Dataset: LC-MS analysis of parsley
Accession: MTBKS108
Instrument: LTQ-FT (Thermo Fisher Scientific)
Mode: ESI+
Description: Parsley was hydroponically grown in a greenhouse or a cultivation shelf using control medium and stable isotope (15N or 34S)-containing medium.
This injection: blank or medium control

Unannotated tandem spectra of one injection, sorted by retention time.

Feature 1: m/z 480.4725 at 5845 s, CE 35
S above 20% of base peak	293.2599, 307.2275, 308.1989, 309.1780, 393.6782, 419.9241, 421.3607, 422.4712, 423.2863, 436.4295, 462.3981, 463.2350
M 5-20%	224.8824, 237.1686, 264.1399, 277.0787, 279.1245, 282.1749, 311.3082, 322.2301, 343.6577, 349.1506, 369.1594, 379.3935, 382.7232, 387.2486, 403.4122, 418.4733, 426.0953, 432.4471, 434.1383, 435.3345, 437.4741, 444.2186, 445.1815, 449.1441

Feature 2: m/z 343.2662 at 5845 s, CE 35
S above 20% of base peak	325.2084
M 5-20%	255.2597
W below 5%	123.0135, 137.0810, 307.2090, 324.1729, 325.8575

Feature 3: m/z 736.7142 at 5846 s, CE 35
S above 20% of base peak	311.2167, 529.4047, 530.5879, 641.6656, 676.4371, 700.7224, 701.5122, 718.6644, 719.5089
M 5-20%	211.1036, 237.0098, 253.1451, 301.1924, 408.9658, 420.0877, 433.4587, 489.4117, 491.3999, 494.0504, 535.0523, 542.8672, 578.4740, 579.8784, 594.4794, 601.6254, 607.9791, 618.2104, 623.0472, 633.4599, 634.3721, 646.9805, 648.4340, 662.2678, 691.0997, 695.7023, 728.4604

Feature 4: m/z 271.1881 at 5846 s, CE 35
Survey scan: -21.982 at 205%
S above 20% of base peak	253.1973
M 5-20%	155.1197, 182.9474, 186.9379, 189.0903, 197.0089, 201.1830, 211.0567, 213.1548, 215.2129, 224.9228, 229.1844, 234.9288
W below 5%	106.9888, 109.0129, 113.1244, 123.0206, 129.1221, 146.9937, 177.0467, 192.8751, 208.1322, 209.1384

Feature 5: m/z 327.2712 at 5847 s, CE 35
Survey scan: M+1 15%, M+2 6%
S above 20% of base peak	310.1169
M 5-20%	250.1193, 282.2896
W below 5%	111.0680, 129.0635, 156.0703, 214.0993, 227.0742, 228.1327, 292.2105, 293.1240, 297.2202, 300.2923, 311.1090

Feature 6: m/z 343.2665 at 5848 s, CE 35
S above 20% of base peak	325.1895
M 5-20%	255.1336
W below 5%	145.0840, 174.8890, 269.2244, 297.2692, 307.2597, 326.2761

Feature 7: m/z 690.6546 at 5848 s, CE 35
S above 20% of base peak	321.1753, 436.1550, 544.9133, 557.2573, 599.0915, 630.4234, 633.5649, 637.4404, 644.3396, 654.8054, 656.6361, 672.5661, 673.5931
M 5-20%	253.1608, 266.8824, 357.0803, 391.8714, 394.0958, 420.0400, 437.0485, 456.5397, 473.3309, 496.4640, 575.5916, 580.1411, 588.3370, 601.0214, 602.1624, 615.1243, 629.1917, 634.4139, 643.2121, 649.5839, 652.4500, 658.8746, 661.4120

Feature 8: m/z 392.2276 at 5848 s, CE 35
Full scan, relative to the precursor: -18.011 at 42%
S above 20% of base peak	141.0693, 170.8249, 239.1434, 342.9790, 357.0410, 373.8492, 374.4564, 375.2826
M 5-20%	113.0813, 115.1085, 126.9660, 148.9848, 151.1669, 155.1311, 161.0929, 167.1489, 168.0710, 169.2213, 173.1512, 191.0425, 194.8864, 211.1728, 220.0238, 226.8707, 236.2985, 251.1970, 254.9174, 281.1864, 291.2175, 321.0103, 327.2313, 344.3066, 348.1864, 361.1897, 368.9411, 377.3390

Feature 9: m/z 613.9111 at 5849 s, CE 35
S above 20% of base peak	311.3375, 323.3937, 335.3061, 351.2990, 353.1766, 389.3496, 397.0943, 419.9313, 465.4659, 469.4297, 497.5296, 553.1872, 565.4909, 578.3448, 595.4020, 596.5434
M 5-20%	221.2519, 268.8672, 293.2145, 349.6719, 365.2646, 367.1418, 412.4760, 425.3226, 429.0250, 441.4475, 453.3074, 483.3284, 551.3499, 554.4614, 556.4831, 559.6889, 567.9763, 577.3806, 582.3047, 597.4193

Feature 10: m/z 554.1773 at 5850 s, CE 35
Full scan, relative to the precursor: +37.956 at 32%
S above 20% of base peak	277.2372, 306.9203, 335.2063, 371.1853, 395.3767, 421.3779, 465.0800, 482.2827, 493.3688, 494.5093, 495.3668, 535.1280, 536.5512
M 5-20%	249.9645, 265.2328, 305.2752, 337.3102, 349.0589, 363.3193, 366.3621, 381.3098, 405.3815, 407.4671, 423.2110, 451.1978, 466.3542, 478.8747, 479.9393, 505.4025, 507.4556, 509.6160, 519.3939, 521.1467, 525.6396, 535.8784, 537.3312

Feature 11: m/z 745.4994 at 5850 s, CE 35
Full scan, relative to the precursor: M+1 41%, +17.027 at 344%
S above 20% of base peak	573.5986, 615.1957, 685.6015, 687.4737, 699.0472, 709.3917, 727.4332
M 5-20%	274.2639, 308.9936, 381.3571, 405.2865, 422.4498, 432.9656, 467.5632, 479.1824, 481.2824, 491.1928, 505.1990, 513.1917, 525.4803, 555.4136, 557.2850, 572.5268, 574.9088, 635.3074, 637.2663, 657.1560, 661.8479, 682.7826, 683.8367, 686.2610, 701.7552, 712.9135, 722.0664, 728.4022, 730.4942

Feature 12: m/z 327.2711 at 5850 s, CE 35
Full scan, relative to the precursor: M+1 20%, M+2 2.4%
S above 20% of base peak	310.1815
M 5-20%	250.2864
W below 5%	130.0730, 143.1099, 143.8707, 212.9891, 214.1815, 226.8349, 228.1523, 282.1341, 291.7870, 297.2502, 311.2974

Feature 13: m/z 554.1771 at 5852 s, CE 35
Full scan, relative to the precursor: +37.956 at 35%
S above 20% of base peak	309.3266, 321.3633, 370.9664, 407.3978, 465.2662, 479.3610, 491.4939, 493.5106, 495.3848, 507.3223, 535.5021, 536.5563
M 5-20%	176.9961, 221.9944, 336.2754, 365.2999, 405.4713, 411.3771, 421.1535, 422.4124, 423.2437, 433.0234, 435.3832, 437.1589, 439.1570, 451.2982, 452.7510, 455.0631, 467.3403, 480.2959, 482.2441, 492.4750, 494.3168, 517.0952, 518.8441, 537.3791

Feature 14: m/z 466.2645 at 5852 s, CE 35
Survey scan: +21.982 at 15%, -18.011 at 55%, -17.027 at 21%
S above 20% of base peak	267.1176, 333.3273, 392.3993, 405.3538, 406.4568, 407.3513, 413.0854, 447.4602, 448.4663, 449.3445
M 5-20%	138.9815, 174.9280, 206.1942, 236.0523, 238.1718, 248.2715, 268.7819, 281.0241, 283.1678, 295.1841, 297.8092, 310.3063, 338.2918, 352.3459, 374.3002, 380.2537, 382.3055, 388.4131, 399.3574, 408.4716, 420.4133, 422.3192, 425.0685, 430.0454, 434.2617, 438.0605

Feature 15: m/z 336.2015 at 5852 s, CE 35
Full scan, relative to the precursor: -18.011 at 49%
S above 20% of base peak	123.0645, 169.1457, 318.2995, 318.9522
M 5-20%	101.1168, 109.0582, 115.0450, 138.0947, 138.8487, 146.8889, 170.1577, 173.0644, 184.9471, 194.8727, 202.1931, 206.0883, 225.0331, 229.0815, 233.1643, 251.1689, 262.1004, 265.1709, 276.1750, 277.3323, 278.2469, 279.2917, 295.1283, 301.2054, 304.7579, 306.1790, 308.1315, 312.6786
W below 5%	131.0202, 192.0567, 255.0176, 272.9953

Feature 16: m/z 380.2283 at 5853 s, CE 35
S above 20% of base peak	321.3172, 322.1732, 339.2274, 362.4003
M 5-20%	108.8939, 119.0663, 123.0761, 136.9055, 148.1362, 180.0433, 207.2379, 231.2147, 235.1529, 292.1439, 297.0795, 317.2974, 318.9889, 320.1116, 327.0678, 331.3708, 335.9902, 352.3357, 361.7436, 363.1162, 363.9609
W below 5%	113.1022, 114.8728, 154.9967, 208.2091, 214.2490, 216.9192, 249.3084, 254.2557, 286.1989, 342.9644, 344.3406

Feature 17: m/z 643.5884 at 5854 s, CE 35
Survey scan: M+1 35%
S above 20% of base peak	227.1335, 257.0544, 267.1977, 295.7110, 325.1108, 336.2166, 338.9899, 351.2499, 353.3114, 361.2215, 364.8699, 371.8362, 391.2291, 409.5004, 413.4376, 429.3278, 441.1237, 457.3412, 469.6732, 483.2712, 484.4669, 499.2033, 500.2586, 503.3660, 505.5038, 555.3245, 565.4112, 580.3712, 583.5018, 584.8862, 593.6620, 594.5703, 599.6878, 607.4175, 625.6286, 626.7429

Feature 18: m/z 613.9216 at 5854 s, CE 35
S above 20% of base peak	311.2883, 367.3444, 393.3542, 401.4510, 525.2945, 553.3231, 568.6469, 578.2346, 595.2261
M 5-20%	265.2935, 267.1997, 271.0922, 293.3018, 328.0436, 351.3273, 353.3944, 355.2947, 365.2967, 366.3702, 397.3034, 407.8626, 411.2315, 423.3420, 450.2983, 453.5033, 481.3027, 482.8434, 489.3370, 504.1360, 523.8117, 532.5356, 535.3710, 569.6036, 579.3156, 596.3809, 597.1945

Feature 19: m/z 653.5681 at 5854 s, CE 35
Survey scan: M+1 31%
S above 20% of base peak	383.2960, 635.4730
M 5-20%	231.2340, 265.2715, 307.2284, 313.0946, 313.7495, 333.3113, 335.3442, 339.3114, 341.2569, 351.3612, 393.4437, 400.7722, 401.4836, 403.3510, 407.4948, 439.4026, 443.1843, 465.4393, 471.5335, 481.2091, 489.0377, 535.5801, 579.3532, 593.5637, 597.3370, 600.4930, 609.4140, 634.3335, 636.1678
W below 5%	291.0428, 375.0469, 387.4623, 559.3493, 618.1631

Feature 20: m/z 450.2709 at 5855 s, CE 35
S above 20% of base peak	320.0899, 321.1918, 348.3604, 349.1816, 360.2173, 389.3138, 392.0028, 414.4821, 420.7562, 432.0011
M 5-20%	136.0525, 153.8639, 166.0213, 195.1664, 198.2273, 209.8410, 222.8587, 253.1622, 264.8431, 267.1685, 268.8717, 278.2267, 301.2388, 306.3712, 307.0400, 352.0173, 354.7737, 357.2058, 362.4405, 375.3631, 386.8490, 403.4901, 405.1322

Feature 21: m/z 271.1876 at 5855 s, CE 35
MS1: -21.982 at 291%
S above 20% of base peak	253.1422
M 5-20%	113.0863, 157.0940, 172.9255, 179.1711, 199.2226, 210.9423, 229.1216, 234.8427, 243.0535
W below 5%	123.9965, 131.0508, 140.8487, 190.9214, 200.1825, 211.8104, 213.1097, 223.2175, 228.2410, 230.0785, 236.2371, 254.2155, 269.1186

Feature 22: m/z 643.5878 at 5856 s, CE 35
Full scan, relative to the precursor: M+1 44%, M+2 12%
S above 20% of base peak	391.4513, 555.5196, 583.2556, 585.5485, 607.3882, 625.5759, 626.7818
M 5-20%	239.0412, 249.2422, 263.2101, 279.0001, 301.3256, 313.3625, 324.8967, 351.3280, 353.2361, 383.1931, 384.9716, 392.4225, 417.2585, 427.2734, 485.4473, 495.2127, 500.5367, 503.1736, 511.3577, 513.2406, 521.0273, 528.0217, 548.1790, 565.1817, 567.8515, 569.2761, 599.6134, 600.4559, 608.4333

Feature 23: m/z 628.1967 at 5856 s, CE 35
S above 20% of base peak	368.0551, 371.1595, 375.0971, 382.3834, 428.9575, 444.9085, 498.1993, 522.2401, 553.2469, 609.3242, 610.3199, 611.2595
M 5-20%	237.2040, 268.1225, 281.2101, 325.1166, 331.4109, 355.0351, 365.3630, 407.9715, 423.8884, 453.6703, 459.3771, 469.9437, 477.5146, 507.6968, 527.1542, 550.7440, 567.5391, 569.2891, 570.3923, 574.8503, 577.8176, 582.0679, 592.1902, 598.6155

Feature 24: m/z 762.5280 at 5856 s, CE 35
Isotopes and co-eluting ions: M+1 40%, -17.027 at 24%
S above 20% of base peak	367.2424, 387.2026, 443.5372, 451.4736, 503.2300, 671.6232, 675.7248, 699.4280, 703.5767, 711.9883, 728.4782, 745.9689
M 5-20%	363.3891, 369.0771, 375.2989, 385.2302, 417.3249, 425.3257, 461.5656, 475.4653, 497.5676, 517.5724, 545.1674, 557.2139, 570.1646, 571.5627, 573.2275, 588.9435, 595.1786, 601.7654, 607.5249, 617.5505, 645.6168, 663.3615, 665.0761, 731.5399

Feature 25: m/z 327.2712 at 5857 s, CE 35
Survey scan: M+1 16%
S above 20% of base peak	255.1680, 311.2805
M 5-20%	136.9868, 180.9960, 183.0175, 197.1297, 215.1640, 229.1901, 252.8684, 293.1719
W below 5%	131.1347, 156.8743, 174.9970, 176.9816, 179.0839, 211.0591, 225.0346, 227.1334, 239.2588, 247.0039, 249.1898, 251.2291, 267.2613, 273.0993, 285.2853, 301.3676, 312.0679

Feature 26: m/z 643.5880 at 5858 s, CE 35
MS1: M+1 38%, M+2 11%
S above 20% of base peak	324.9865, 327.1728, 353.3787, 371.3666, 391.3361, 397.1729, 411.3431, 455.1830, 495.3036, 546.3629, 569.4152, 578.9634, 582.7909, 599.5298, 607.6591, 625.5932, 626.3842
M 5-20%	210.1525, 248.3083, 267.2294, 305.8763, 323.0671, 335.2177, 355.3850, 385.1163, 395.4118, 419.3561, 425.2053, 427.0842, 439.3028, 513.4659, 525.1193, 531.5457, 537.8845, 585.5794, 611.5916

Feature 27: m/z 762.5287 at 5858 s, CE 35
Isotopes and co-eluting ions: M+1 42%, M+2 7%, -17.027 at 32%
S above 20% of base peak	287.0334, 317.3538, 393.4564, 440.3306, 461.3254, 477.3998, 481.0767, 489.7117, 493.2460, 503.5453, 507.4359, 515.1449, 517.4882, 521.5961, 549.0188, 557.0219, 557.7217, 563.1131, 589.4221, 603.5294, 621.9406, 633.3911, 645.3763, 647.5846, 661.3657, 667.4567, 671.6425, 675.5858, 689.4111, 690.1052, 703.6024, 719.1482, 727.3962, 733.7085, 744.8976, 745.7630

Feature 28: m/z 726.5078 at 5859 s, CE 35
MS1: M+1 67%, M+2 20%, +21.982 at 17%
S above 20% of base peak	365.3929, 385.2380, 395.2837, 408.2178, 452.5521, 596.9025, 597.6810, 628.3873, 691.3659, 695.3807, 708.3127, 709.1724
M 5-20%	307.2497, 330.1341, 374.9525, 377.1053, 420.2415, 431.1088, 481.3466, 509.4915, 539.2824, 555.3561, 565.1123, 570.6942, 598.3967, 608.4650, 609.8510, 625.3449, 631.2039, 638.4134, 645.2887, 647.2824, 663.8258, 667.5245, 682.3325, 692.5421

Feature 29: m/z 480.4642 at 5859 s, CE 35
S above 20% of base peak	462.4688, 463.3392
M 5-20%	207.1242, 233.0766, 235.0763, 261.0578, 267.2289, 295.0533, 308.3593, 375.3014, 381.0042, 382.3471, 392.2995, 393.2268, 419.3341, 422.2033, 423.3110, 433.3990, 435.1361, 444.3993
W below 5%	205.1800, 217.0027, 239.1694, 240.8744, 255.2980, 263.1098, 265.2218, 307.2199, 322.2279, 380.1336, 387.2398, 405.4982, 407.1718, 409.1529, 421.2298, 445.5013

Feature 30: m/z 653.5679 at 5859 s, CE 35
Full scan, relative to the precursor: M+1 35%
S above 20% of base peak	383.3420, 635.4090
M 5-20%	201.1763, 266.9312, 279.0583, 305.2679, 307.2628, 313.2759, 325.2656, 355.2036, 363.3444, 369.2293, 397.0905, 399.2385, 403.2842, 406.8611, 419.0754, 421.3420, 423.0895, 439.3951, 451.2402, 465.2587, 479.2375, 497.4246, 523.1180, 549.0434, 551.5605, 562.3073, 565.1792, 579.1827, 591.2488, 593.5113, 595.1904, 609.0576, 617.2229, 636.4662

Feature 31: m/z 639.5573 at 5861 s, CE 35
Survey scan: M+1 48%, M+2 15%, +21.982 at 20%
S above 20% of base peak	369.3632, 387.4693, 389.2271, 406.9236, 565.3592, 579.2516, 593.5889, 611.5984, 621.5048
M 5-20%	190.8548, 249.1520, 269.2258, 311.1852, 321.2915, 339.2581, 363.1630, 371.3285, 385.1431, 395.2419, 409.3338, 411.2310, 423.1976, 467.2957, 482.0302, 483.3163, 493.4433, 509.3626, 523.1606, 525.0323, 561.0309, 563.7043, 575.4090, 583.3908, 590.3252, 603.5644, 622.4875

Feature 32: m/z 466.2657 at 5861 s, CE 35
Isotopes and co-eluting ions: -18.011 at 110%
S above 20% of base peak	406.3775, 407.3886, 447.6667, 448.3242
M 5-20%	138.1729, 163.2068, 208.1374, 227.2827, 241.1856, 242.0930, 248.0494, 249.2248, 275.2400, 279.0746, 295.0004, 298.2983, 305.1646, 337.0944, 349.2672, 350.2722, 361.9333, 378.4615, 380.7343, 387.2811, 391.3629, 394.2316, 398.8668, 408.2055, 418.2787, 420.3426, 422.2520, 430.2096, 431.3908, 434.5196, 435.2321, 449.3323

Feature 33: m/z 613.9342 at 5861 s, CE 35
S above 20% of base peak	239.2230, 322.9714, 409.3458, 425.2826, 441.3497, 539.1783, 553.5723, 569.5037, 577.4759, 578.5489, 595.3203, 596.4644, 597.2881
M 5-20%	270.9901, 283.8197, 295.0125, 296.2842, 299.1739, 370.7458, 399.4564, 408.4623, 429.1443, 440.3917, 443.0709, 444.2446, 465.4784, 467.5176, 483.3434, 499.3984, 507.2806, 508.2397, 536.3685, 541.3027, 543.4582, 568.3028, 572.1655

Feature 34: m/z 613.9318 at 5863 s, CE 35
S above 20% of base peak	235.1931, 337.3212, 467.3262, 481.2853, 511.3239, 553.5684, 555.3707, 581.4179, 595.4933, 596.9123
M 5-20%	191.0653, 207.2236, 225.0890, 237.1743, 270.0547, 295.2158, 301.0064, 309.2526, 323.3996, 370.2202, 379.4428, 381.1694, 407.4335, 410.2213, 427.2365, 441.0764, 455.2035, 471.4796, 478.4971, 494.2641, 495.2123, 513.3047, 514.5178, 525.1822, 567.3638, 579.1741

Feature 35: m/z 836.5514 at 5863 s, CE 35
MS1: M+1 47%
S above 20% of base peak	313.3005, 337.2921, 465.1968, 539.2020, 563.2535, 575.4748, 790.0356, 801.2297, 818.3483, 819.1234
M 5-20%	242.1637, 257.1850, 263.2017, 267.0915, 281.3517, 319.3144, 330.7642, 355.1934, 459.2702, 482.4205, 500.3786, 515.1243, 518.2679, 527.4821, 531.3240, 546.7015, 573.4090, 576.6291, 579.1475, 610.3520, 633.6816, 652.9706, 712.6052, 713.5766, 718.1971, 761.9467

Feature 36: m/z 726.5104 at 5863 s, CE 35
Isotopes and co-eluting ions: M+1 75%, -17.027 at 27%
S above 20% of base peak	452.4868, 552.3051, 597.5919, 666.2786, 691.2692, 708.2438, 709.2214
M 5-20%	269.8468, 312.3814, 321.7281, 339.1809, 390.2607, 399.3555, 426.2593, 460.1688, 461.2959, 469.2274, 470.1323, 481.2230, 499.6917, 536.1791, 568.7126, 571.2012, 580.5841, 590.0536, 600.7503, 627.6307, 647.1967, 655.3276, 659.3580, 666.9189, 677.1281, 689.8867, 695.1486, 711.6291, 717.7104

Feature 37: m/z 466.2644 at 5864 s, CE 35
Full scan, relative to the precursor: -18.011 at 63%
S above 20% of base peak	448.2911
M 5-20%	137.0942, 155.1000, 189.1582, 196.8553, 283.2192, 296.1027, 326.8109, 361.2587, 380.7288, 404.4031, 406.4575, 408.1705, 420.3842, 425.0605, 449.2875
W below 5%	151.1682, 175.1515, 223.0577, 255.2866, 292.3522, 306.1874, 310.0592, 324.2541, 348.1510, 349.9997, 364.1049, 374.7322, 378.1831, 379.2423, 393.7797, 403.3320, 417.1378, 419.2769, 421.3253, 436.3680

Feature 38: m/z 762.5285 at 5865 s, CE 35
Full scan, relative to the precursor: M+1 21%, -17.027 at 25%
S above 20% of base peak	409.1804, 645.8203, 660.6697, 673.2692, 674.5623, 677.8271, 684.1921, 691.2040, 702.7245, 715.0468, 726.5616, 743.7538, 744.5007, 745.1893
M 5-20%	293.9872, 311.3464, 404.2484, 419.4861, 430.1695, 432.6822, 542.5773, 562.1339, 573.3627, 621.1009, 642.7300, 646.5041, 649.1710, 658.6266, 661.5493, 669.0118, 672.6166, 676.1801, 688.6301, 714.2269, 716.2330, 745.8444

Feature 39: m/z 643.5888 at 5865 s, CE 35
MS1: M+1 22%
S above 20% of base peak	391.3936, 446.9883, 456.4860, 459.3233, 526.9232, 528.3615, 577.4328, 583.1527, 584.6896, 598.0965, 608.9525, 622.1860, 626.4893, 627.2721, 628.2969
M 5-20%	246.9060, 255.2833, 256.2673, 277.1279, 322.6675, 325.2339, 340.3414, 341.3144, 349.2320, 359.2835, 381.3730, 406.2692, 451.0992, 477.2769, 481.3933, 539.3290, 542.4238, 563.6182, 587.6525, 591.2162, 601.3878

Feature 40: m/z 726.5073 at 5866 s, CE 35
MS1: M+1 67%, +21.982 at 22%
S above 20% of base peak	594.6110, 597.4218, 691.4442, 695.3323, 708.1962, 708.9906
M 5-20%	432.3874, 437.2768, 439.1282, 440.5140, 443.2366, 444.4940, 493.3900, 507.5236, 518.6229, 577.5821, 578.4081, 592.4571, 595.5547, 614.3173, 620.3592, 621.3223, 622.1364, 623.2824, 624.3295, 647.4455, 648.0521, 649.7979, 667.7243, 670.5117, 673.2260, 679.6832, 684.5883, 689.6570, 690.6492, 712.4158
